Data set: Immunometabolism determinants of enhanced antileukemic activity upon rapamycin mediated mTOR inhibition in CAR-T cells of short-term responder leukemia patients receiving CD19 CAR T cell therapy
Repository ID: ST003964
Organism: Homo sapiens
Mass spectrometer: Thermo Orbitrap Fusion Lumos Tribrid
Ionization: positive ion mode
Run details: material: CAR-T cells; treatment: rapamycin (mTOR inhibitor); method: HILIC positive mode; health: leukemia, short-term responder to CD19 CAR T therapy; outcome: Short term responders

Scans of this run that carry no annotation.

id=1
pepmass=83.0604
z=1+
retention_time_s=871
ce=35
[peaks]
42.0337   999

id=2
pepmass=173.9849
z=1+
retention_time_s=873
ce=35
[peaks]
49.4562   696, 53.1327   607
63.2002   692, 80.4014   759
98.4503   656, 109.5795   710
115.6755   605, 116.2689   758
116.2740   644, 123.8968   759
149.5867   875, 149.5967   774
149.6076   999, 149.6187   831
149.6303   798, 149.6427   600
151.2094   741

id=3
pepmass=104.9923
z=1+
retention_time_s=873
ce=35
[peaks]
64.0156   547, 89.9233   229
95.0489   999

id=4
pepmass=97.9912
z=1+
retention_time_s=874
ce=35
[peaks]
42.0338   985, 70.0650   999
94.9677   694

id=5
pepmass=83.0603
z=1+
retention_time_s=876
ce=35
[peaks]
42.0337   999

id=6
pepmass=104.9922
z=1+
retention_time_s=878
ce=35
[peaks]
64.0156   999, 95.0490   795

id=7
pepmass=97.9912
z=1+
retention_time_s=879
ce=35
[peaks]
42.0337   878, 54.0337   724
56.0492   999

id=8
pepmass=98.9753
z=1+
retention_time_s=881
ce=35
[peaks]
42.0338   178, 43.0177   999
76.9009   175

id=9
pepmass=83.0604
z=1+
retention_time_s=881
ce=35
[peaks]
42.0337   999

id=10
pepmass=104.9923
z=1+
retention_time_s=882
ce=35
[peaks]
51.0228   363, 64.0156   710
77.0384   568, 95.0488   999

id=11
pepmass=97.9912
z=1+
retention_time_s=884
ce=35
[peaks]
42.0337   921, 56.0492   999
60.0178   594, 60.0305   651
62.9507   650, 65.0213   533
71.0863   549

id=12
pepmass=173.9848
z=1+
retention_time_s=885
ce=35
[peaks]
50.7254   999, 51.4489   440
54.2462   419, 64.5742   421
70.7468   425, 72.7029   496
77.5495   454, 79.1325   457
91.8706   520, 93.8465   400
105.0601   438, 116.7948   436
155.6445   442, 159.1236   431

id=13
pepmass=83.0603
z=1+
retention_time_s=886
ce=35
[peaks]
42.0337   999

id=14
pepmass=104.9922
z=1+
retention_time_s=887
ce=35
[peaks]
64.0156   999, 77.0383   314
95.0491   708

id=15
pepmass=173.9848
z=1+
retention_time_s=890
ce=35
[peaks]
46.6649   814, 50.7248   999
55.4181   719, 59.7133   735
62.4317   882, 73.5560   718
75.7137   799, 90.4649   808
95.8495   799, 99.3016   797
109.4089   942, 109.4948   854
110.8942   908, 113.1246   992
153.2295   766, 157.9889   838

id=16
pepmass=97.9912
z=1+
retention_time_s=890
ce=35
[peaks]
42.0337   999, 43.0177   994
48.0361   928

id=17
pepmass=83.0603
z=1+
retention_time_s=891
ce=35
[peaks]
42.0337   999

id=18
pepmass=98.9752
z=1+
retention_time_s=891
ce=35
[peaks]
42.0336   184, 43.0177   999
70.9687   137

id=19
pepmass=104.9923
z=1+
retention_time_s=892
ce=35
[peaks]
43.0149   371, 64.0157   999
95.0488   857

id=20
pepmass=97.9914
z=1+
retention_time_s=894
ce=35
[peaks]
40.9911   525, 41.0385   481
42.0337   999, 43.0177   568
56.0494   928, 67.9364   618

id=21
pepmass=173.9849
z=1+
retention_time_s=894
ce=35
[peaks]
42.9948   600, 45.0267   562
45.6761   570, 47.1643   538
51.0420   616, 70.6016   642
71.1919   540, 71.5882   601
75.7537   681, 100.7634   559
143.2483   689, 149.5925   581
149.6056   999, 149.6162   985
149.6285   890

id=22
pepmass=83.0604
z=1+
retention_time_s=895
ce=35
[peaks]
42.0337   999

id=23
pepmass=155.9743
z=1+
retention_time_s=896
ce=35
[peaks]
53.0568   257, 56.9646   874
57.0697   325, 58.0649   998
95.0852   384, 98.9751   999
106.0198   252, 116.9855   645
134.9962   443, 150.1709   275

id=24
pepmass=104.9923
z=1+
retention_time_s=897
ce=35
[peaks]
53.0280   550, 60.0806   396
64.0157   999, 95.0489   841

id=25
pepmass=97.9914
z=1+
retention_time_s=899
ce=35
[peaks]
45.9725   465, 56.0493   999
61.0624   436

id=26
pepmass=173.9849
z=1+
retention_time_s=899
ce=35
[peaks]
40.1550   579, 50.7257   999
64.2006   536, 65.2329   509
83.1225   515, 86.0964   772
86.2172   549, 86.7815   532
96.1914   530, 123.3078   601
142.2627   532

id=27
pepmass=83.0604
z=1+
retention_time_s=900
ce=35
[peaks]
42.0337   999

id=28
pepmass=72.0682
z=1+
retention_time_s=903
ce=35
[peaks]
41.1009   23, 42.0337   999
43.0415   370, 43.5033   23
43.9008   23, 44.0493   151
44.3535   21, 47.3881   20
53.0384   44, 55.0541   758
56.0493   146, 57.0571   530
58.1984   20, 67.6227   20

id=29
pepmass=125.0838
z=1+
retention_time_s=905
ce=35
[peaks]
42.0337   999, 43.0307   67
43.0370   458, 125.0835   32

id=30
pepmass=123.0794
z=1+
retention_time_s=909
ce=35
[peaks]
42.0337   999, 69.0291   93
99.8883   81, 116.9067   84
123.0789   145
